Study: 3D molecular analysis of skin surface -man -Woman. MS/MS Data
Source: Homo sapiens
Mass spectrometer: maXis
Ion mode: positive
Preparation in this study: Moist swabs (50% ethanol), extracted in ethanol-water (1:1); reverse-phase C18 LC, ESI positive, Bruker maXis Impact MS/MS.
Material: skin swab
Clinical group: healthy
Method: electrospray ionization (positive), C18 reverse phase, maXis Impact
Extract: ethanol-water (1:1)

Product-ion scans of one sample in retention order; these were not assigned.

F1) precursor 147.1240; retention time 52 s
ms2 = [(106.0216, 100), (112.9531, 85), (116.0944, 56), (128.9525, 79), (129.1221, 89), (132.0055, 62), (133.9792, 66)]

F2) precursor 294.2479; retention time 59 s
ms2 = [(159.1252, 19), (160.1332, 100), (169.9630, 9), (177.0060, 12), (217.9995, 11), (233.1454, 16), (246.1920, 15), (255.2735, 13), (274.2138, 15), (279.2255, 9), (291.8353, 9), (294.2438, 13)]

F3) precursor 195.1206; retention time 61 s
ms2 = [(126.9716, 100), (133.0893, 83), (136.9651, 85), (155.9815, 11), (169.9786, 76), (176.0726, 80), (186.9299, 100)]

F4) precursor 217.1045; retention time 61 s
ms2 = [(101.0007, 24), (122.9473, 27), (125.9868, 30), (128.9843, 24), (152.9651, 27), (168.9164, 17), (190.1709, 4), (215.1936, 29), (217.1070, 100)]

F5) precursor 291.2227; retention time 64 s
ms2 = [(140.1057, 22), (140.9130, 14), (142.1294, 29), (156.0996, 9), (158.1201, 5), (160.1328, 100), (198.8832, 16), (202.9480, 16), (237.2198, 19), (273.2161, 39), (273.9367, 21), (274.2266, 25), (289.1357, 18)]

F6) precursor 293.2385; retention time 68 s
ms2 = [(112.9871, 13), (119.0878, 31), (134.8863, 20), (137.9638, 21), (142.1276, 27), (149.0743, 27), (158.1227, 17), (159.9951, 33), (160.1320, 100), (161.8608, 7), (163.9946, 22), (182.0779, 18), (214.8961, 29), (273.2060, 21), (273.2113, 14), (274.9853, 18), (291.1763, 9)]

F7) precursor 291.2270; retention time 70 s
ms2 = [(142.1231, 45), (159.8364, 17), (160.1335, 100), (160.8772, 17), (161.1369, 33), (169.1932, 31), (183.1238, 21), (218.7817, 15), (220.8204, 25), (221.7589, 10), (222.1147, 24), (273.2168, 55), (273.2518, 28), (274.2166, 23)]

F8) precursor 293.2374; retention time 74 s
ms2 = [(88.9283, 9), (88.9640, 6), (115.9508, 6), (120.0146, 9), (123.0488, 8), (133.0664, 10), (139.0411, 8), (140.1062, 11), (142.1227, 6), (151.0489, 7), (160.1340, 100), (161.1361, 14), (162.0228, 10), (176.0673, 7), (179.0719, 7), (194.2072, 7), (207.9427, 8), (221.0247, 7), (248.0002, 11), (254.8826, 9), (255.9799, 8), (259.2444, 7), (273.2139, 9), (274.2228, 8), (280.0508, 8), (288.3474, 6), (291.2191, 7), (293.2411, 43)]

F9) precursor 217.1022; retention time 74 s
ms2 = [(102.9824, 24), (114.0961, 27), (174.9915, 31), (177.1569, 7), (217.1038, 100)]

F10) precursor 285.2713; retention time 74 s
ms2 = [(93.0666, 49), (112.0244, 98), (166.9744, 100), (167.9273, 73), (193.9964, 98), (215.0185, 84), (229.2116, 93), (230.2162, 76), (265.0992, 40), (265.2483, 78), (268.9007, 71)]

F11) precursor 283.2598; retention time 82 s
ms2 = [(80.0857, 10), (116.9624, 85), (119.0876, 85), (131.0037, 71), (167.1416, 80), (170.9451, 66), (179.1837, 95), (185.1953, 66), (188.9570, 66), (192.9777, 69), (199.8948, 49), (201.1799, 78), (223.0560, 69), (225.0190, 42), (243.9022, 42), (247.2360, 69), (253.8098, 100), (265.2548, 49), (266.0722, 73)]

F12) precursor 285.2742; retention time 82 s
ms2 = [(103.0773, 24), (110.9255, 19), (127.1465, 14), (154.1662, 23), (155.0644, 16), (157.1232, 13), (177.0536, 23), (182.9031, 14), (192.9362, 13), (193.9936, 15), (197.0463, 14), (200.1819, 24), (201.1263, 22), (209.2011, 16), (223.0560, 19), (223.0916, 15), (227.0026, 14), (238.0050, 21), (239.0070, 14), (240.1467, 14), (244.1789, 21), (246.2700, 19), (249.0009, 18), (257.0253, 21), (265.2503, 47), (266.2605, 18), (283.2625, 16), (285.2784, 100)]

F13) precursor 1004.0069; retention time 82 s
ms2 = [(627.0834, 14), (627.2330, 9), (675.0985, 8), (688.8237, 16), (722.9784, 12), (742.3922, 6), (784.6763, 13), (826.7346, 16), (832.6216, 9), (848.7783, 13), (893.8370, 13), (929.3101, 25), (943.9885, 100), (944.1169, 10), (945.0024, 20), (945.8727, 7), (945.9523, 11), (946.0013, 16), (974.5725, 13), (991.9894, 6)]

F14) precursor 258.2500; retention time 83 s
ms2 = [(97.1029, 100), (186.9870, 73), (195.1512, 68), (215.9591, 34), (223.0411, 84), (239.0131, 73), (258.2487, 68)]

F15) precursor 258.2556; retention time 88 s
ms2 = [(91.0559, 83), (95.0857, 79), (105.0689, 70), (113.1351, 70), (131.1039, 57), (152.9995, 54), (153.1300, 81), (160.1183, 89), (181.1631, 54), (184.8677, 60), (215.9357, 70), (237.2227, 100), (239.1616, 95), (243.2437, 59)]

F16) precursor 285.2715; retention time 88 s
ms2 = [(116.0837, 60), (123.1128, 62), (153.1297, 81), (175.0283, 31), (193.9936, 67), (195.1845, 66), (204.8547, 79), (214.8637, 21), (225.1144, 67), (241.2149, 95), (243.2250, 48), (244.2410, 100), (248.2445, 47), (263.1068, 64)]

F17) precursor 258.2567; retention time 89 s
ms2 = [(181.1176, 70), (197.2250, 76), (202.1209, 81), (212.0086, 100), (212.0927, 83), (217.9876, 72), (238.9023, 61), (239.1546, 76), (256.2059, 93), (256.2696, 93)]

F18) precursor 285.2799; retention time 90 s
ms2 = [(97.1009, 23), (103.0793, 20), (117.0915, 17), (121.1006, 25), (140.1132, 20), (178.9626, 21), (182.9784, 29), (187.1639, 23), (187.9243, 15), (193.9936, 14), (196.9457, 16), (245.0161, 20), (247.8779, 21), (264.8594, 7), (265.0019, 20), (265.2514, 26), (269.1878, 13), (281.2275, 17), (283.2235, 17), (285.2809, 100)]

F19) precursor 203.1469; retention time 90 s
ms2 = [(117.9350, 29), (137.0209, 42), (143.9578, 31), (152.9552, 47), (157.9975, 40), (160.9605, 33), (182.9730, 34), (186.0194, 30), (186.9584, 100), (188.0689, 34), (196.9541, 5)]

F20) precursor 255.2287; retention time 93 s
ms2 = [(111.1225, 51), (126.9490, 29), (162.8698, 32), (167.9890, 21), (182.8976, 53), (193.0799, 48), (195.1038, 55), (213.9195, 35), (239.1392, 100), (253.1442, 11), (253.2208, 42)]

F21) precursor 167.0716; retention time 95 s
ms2 = [(90.9553, 11), (96.9401, 32), (126.9468, 31), (129.9806, 30), (133.9631, 45), (147.9778, 41), (148.9671, 29), (149.9664, 100)]

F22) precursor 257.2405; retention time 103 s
ms2 = [(136.9465, 68), (142.0896, 74), (164.2112, 10), (196.9989, 88), (200.8922, 40), (217.9643, 100), (241.9420, 70), (255.2355, 94)]

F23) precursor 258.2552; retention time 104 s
ms2 = [(95.0236, 87), (133.1054, 70), (140.9720, 60), (183.1398, 98), (188.9734, 64), (196.9709, 60), (240.1468, 100), (241.2119, 49), (256.1152, 72), (256.2634, 72)]

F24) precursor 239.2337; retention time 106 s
ms2 = [(157.9375, 100), (237.1461, 85)]

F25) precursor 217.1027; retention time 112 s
ms2 = [(91.0637, 4), (125.9490, 11), (136.0120, 12), (136.9256, 10), (158.1578, 16), (162.8422, 13), (200.8077, 8), (217.1065, 100)]

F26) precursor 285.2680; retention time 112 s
ms2 = [(94.0022, 64), (101.9490, 100), (106.0874, 71), (121.1074, 86), (125.1332, 50), (129.0907, 73), (130.9993, 53), (151.1542, 83), (164.9748, 29), (182.9006, 56), (191.0036, 77), (192.9780, 64), (215.1968, 77), (224.8760, 62), (224.9327, 50), (242.8811, 44), (248.2450, 52), (248.9729, 55), (255.9038, 77), (266.2511, 53), (283.2563, 71)]

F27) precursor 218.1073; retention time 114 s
ms2 = [(81.9415, 64), (131.0061, 77), (140.9107, 85), (159.9649, 72), (160.9884, 70), (174.9863, 74), (177.9260, 72), (183.0109, 100), (200.9543, 94), (200.9910, 68), (201.9853, 87), (216.0971, 98)]

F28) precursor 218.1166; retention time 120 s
ms2 = [(99.0462, 100), (149.1520, 100), (179.1491, 39), (194.9456, 66)]

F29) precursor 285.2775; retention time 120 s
ms2 = [(93.9307, 30), (101.0647, 35), (103.0712, 23), (109.1095, 26), (114.9224, 16), (139.1092, 29), (160.1385, 37), (173.1562, 27), (193.9937, 55), (216.2225, 20), (216.9987, 13), (241.2181, 32), (244.0577, 30), (244.2318, 33), (247.0671, 28), (247.2298, 24), (248.2510, 37), (269.1455, 17), (283.1533, 20), (285.2787, 100)]

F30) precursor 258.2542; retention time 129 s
ms2 = [(109.1115, 42), (136.8974, 36), (153.0365, 22), (159.1402, 82), (176.9264, 28), (198.0980, 31), (216.1404, 4), (218.9937, 36), (219.9430, 42), (223.1718, 40), (239.1546, 31), (243.1816, 37), (252.0626, 25), (256.7222, 14), (258.2554, 100)]

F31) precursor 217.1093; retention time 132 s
ms2 = [(126.9716, 62), (139.0106, 97), (146.0620, 73), (153.0908, 67), (159.0048, 100), (161.9164, 57), (174.9679, 27), (174.9995, 53), (175.2022, 42), (176.9240, 52), (177.0087, 52), (186.9708, 43), (189.9487, 75), (196.9765, 93), (198.8608, 60), (215.0652, 57), (215.1178, 43)]

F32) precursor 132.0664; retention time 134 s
ms2 = [(105.0587, 49), (107.1249, 59), (111.9823, 67), (113.9643, 100), (129.9557, 59), (130.1622, 35), (132.0696, 60)]

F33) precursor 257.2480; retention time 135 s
ms2 = [(97.0989, 23), (124.9946, 33), (136.0535, 27), (173.1639, 24), (184.9298, 23), (187.9979, 8), (212.9252, 18), (216.0321, 23), (220.9919, 29), (223.0380, 14), (237.2288, 22), (239.1453, 27), (257.2440, 100)]

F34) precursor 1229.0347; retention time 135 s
ms2 = [(312.2487, 17), (459.9735, 24), (542.9031, 31), (565.8386, 24), (668.9074, 25), (684.7970, 18), (730.6826, 21), (816.6994, 12), (832.9887, 46), (858.8495, 10), (874.8513, 21), (912.8872, 17), (936.9085, 16), (938.1882, 12), (939.8225, 13), (955.9059, 29), (984.9811, 19), (996.6263, 30), (1021.7055, 36), (1025.7679, 35), (1049.1838, 24), (1078.4249, 22), (1079.1178, 24), (1098.9645, 13), (1136.8643, 18), (1159.4408, 22), (1168.3350, 30), (1229.0239, 100)]

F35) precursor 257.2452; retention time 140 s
ms2 = [(132.0056, 33), (141.9757, 57), (142.1251, 69), (167.0773, 74), (173.9112, 79), (173.9716, 75), (174.9942, 56), (183.0916, 21), (186.9245, 44), (196.9905, 57), (206.1729, 49), (221.0395, 46), (226.0202, 100), (236.9716, 62), (239.7861, 38), (240.9524, 41), (252.2713, 8), (255.1559, 61), (255.2608, 20)]

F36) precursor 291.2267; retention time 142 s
ms2 = [(113.9218, 6), (134.9648, 27), (135.0457, 20), (140.1086, 20), (159.9673, 26), (160.1358, 100), (161.1349, 20), (213.9343, 22), (215.1353, 23), (248.0284, 18), (273.2198, 37), (280.8140, 16), (289.1185, 15)]

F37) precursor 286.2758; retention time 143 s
ms2 = [(101.0567, 49), (111.0807, 52), (116.1074, 48), (132.9677, 59), (136.1186, 70), (142.0066, 54), (155.0249, 51), (156.9886, 49), (193.9985, 100), (212.0059, 43), (214.9019, 52), (225.8617, 32), (243.2439, 78), (243.9800, 79), (247.0199, 62), (264.9406, 68), (267.1870, 68), (276.1778, 10), (284.2965, 68), (284.3334, 48)]

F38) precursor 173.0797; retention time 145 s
ms2 = [(113.9432, 31), (115.0377, 23), (116.9733, 23), (130.0103, 37), (157.0860, 38), (170.9167, 35), (171.0650, 29), (173.0812, 100)]

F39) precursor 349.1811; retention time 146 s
ms2 = [(105.8887, 37), (192.7679, 25), (199.0771, 28), (215.8688, 16), (240.2335, 9), (259.8475, 29), (265.1450, 41), (272.9596, 33), (289.2644, 9), (300.1487, 45), (306.1326, 43), (333.1752, 36), (349.1780, 100)]

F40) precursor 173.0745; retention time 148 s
ms2 = [(90.9003, 70), (110.9339, 67), (119.8926, 87), (132.0056, 100), (133.0044, 93), (153.9612, 65), (157.9976, 74), (160.0957, 96), (171.0623, 30), (171.1144, 83)]

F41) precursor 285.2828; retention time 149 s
ms2 = [(103.0752, 41), (125.0992, 45), (140.9578, 46), (149.1324, 47), (150.1720, 49), (159.1352, 33), (174.8809, 33), (180.0906, 51), (191.9478, 56), (193.8605, 43), (194.0047, 53), (195.0594, 49), (197.0267, 48), (201.1827, 44), (215.1964, 39), (226.1966, 36), (226.9665, 40), (234.7464, 62), (259.9561, 44), (265.1834, 32), (266.2474, 44), (267.1314, 44), (267.1574, 46), (267.2778, 43), (268.1928, 31), (268.8972, 35), (283.1063, 38), (283.1540, 100)]

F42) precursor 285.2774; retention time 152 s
ms2 = [(111.0010, 17), (121.1029, 26), (128.9888, 16), (136.1441, 7), (145.0727, 32), (192.1603, 7), (193.9909, 20), (195.1791, 22), (196.1116, 17), (215.2024, 15), (237.0084, 18), (239.8940, 3), (240.7362, 22), (243.2283, 17), (245.0412, 34), (251.7279, 29), (255.9545, 33), (262.2491, 14), (265.2509, 22), (266.2541, 20), (283.1523, 57), (283.2806, 17), (285.2787, 100)]

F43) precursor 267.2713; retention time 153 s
ms2 = [(97.0284, 29), (114.9608, 64), (123.0776, 73), (157.0584, 65), (160.8950, 11), (180.1442, 85), (201.1772, 84), (205.1228, 78), (206.0330, 60), (226.1310, 82), (248.9477, 60), (249.1958, 56), (249.9724, 25), (250.9992, 100)]

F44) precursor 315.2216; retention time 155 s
ms2 = [(171.2108, 100), (214.1645, 90), (215.0099, 74), (215.9740, 72), (219.9521, 98), (220.9953, 80), (239.0411, 44), (241.1070, 64), (250.9835, 54), (267.9423, 72)]

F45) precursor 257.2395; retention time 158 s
ms2 = [(140.1581, 55), (172.9756, 52), (184.9951, 70), (195.0958, 100), (197.0409, 77), (219.2031, 98), (222.0349, 77), (224.2228, 88), (236.9288, 32), (236.9564, 75), (239.1436, 71)]

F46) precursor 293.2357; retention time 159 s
ms2 = [(80.9268, 9), (126.0985, 9), (137.0210, 8), (145.0512, 8), (154.9679, 9), (160.1347, 100), (161.1394, 6), (162.1385, 11), (172.1709, 5), (173.1772, 5), (185.0167, 8), (228.9498, 9), (232.1438, 8), (250.0780, 10), (254.8732, 7), (267.1902, 9), (272.8772, 9), (273.2219, 22), (274.2135, 8), (275.2063, 7), (279.0726, 7), (291.1634, 10)]

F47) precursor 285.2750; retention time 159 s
ms2 = [(94.9441, 21), (111.1164, 38), (190.9952, 26), (192.1824, 30), (194.0047, 32), (201.1913, 36), (215.2054, 30), (225.1236, 26), (229.2089, 8), (239.1518, 26), (247.2518, 29), (248.9853, 34), (250.1486, 21), (265.2517, 33), (270.0769, 28), (283.1524, 38), (285.2774, 100)]

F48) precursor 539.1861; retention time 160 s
ms2 = [(144.8908, 24), (175.0339, 18), (252.0915, 27), (279.1228, 18), (294.9308, 20), (296.8821, 24), (321.8808, 21), (341.2221, 26), (344.1177, 35), (359.0770, 40), (374.9054, 21), (403.0309, 19), (408.9656, 24), (429.8970, 18), (431.9999, 22), (446.8887, 20), (448.0422, 18), (450.9704, 19), (478.9985, 22), (480.4824, 41), (481.0085, 22), (481.4887, 17), (498.4962, 49), (504.8353, 19), (511.7809, 19), (521.1927, 18), (536.2706, 24), (539.1876, 100)]

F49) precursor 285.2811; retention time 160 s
ms2 = [(108.0892, 23), (131.0016, 18), (181.1527, 14), (191.1797, 28), (196.9684, 21), (204.8864, 19), (207.2146, 23), (212.1829, 24), (220.9865, 28), (221.1196, 18), (227.0209, 12), (244.2290, 20), (247.2552, 15), (248.2513, 20), (250.0874, 3), (259.1165, 16), (265.1482, 20), (266.0012, 9), (266.2641, 18), (285.2769, 100)]

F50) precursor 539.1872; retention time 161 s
ms2 = [(142.1015, 38), (167.0698, 17), (209.1500, 36), (256.9778, 20), (297.1427, 30), (323.0994, 23), (324.1269, 37), (361.1276, 24), (382.2469, 16), (397.3662, 23), (415.9577, 28), (424.4757, 29), (430.8589, 26), (432.0329, 17), (432.8606, 29), (447.9284, 27), (451.1817, 28), (471.0350, 32), (478.9679, 31), (480.4673, 25), (489.4780, 38), (494.0898, 22), (496.9382, 17), (498.5101, 35), (498.5856, 15), (507.4903, 27), (521.5244, 15), (539.1880, 100)]

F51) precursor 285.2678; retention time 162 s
ms2 = [(135.1175, 56), (147.0958, 33), (171.1406, 52), (174.9733, 83), (187.1642, 65), (195.1014, 65), (198.9424, 50), (202.1156, 100), (226.1072, 88), (230.9690, 42), (235.9925, 24), (248.2450, 58), (260.9682, 77), (263.0040, 53), (283.1268, 53), (283.1536, 52)]
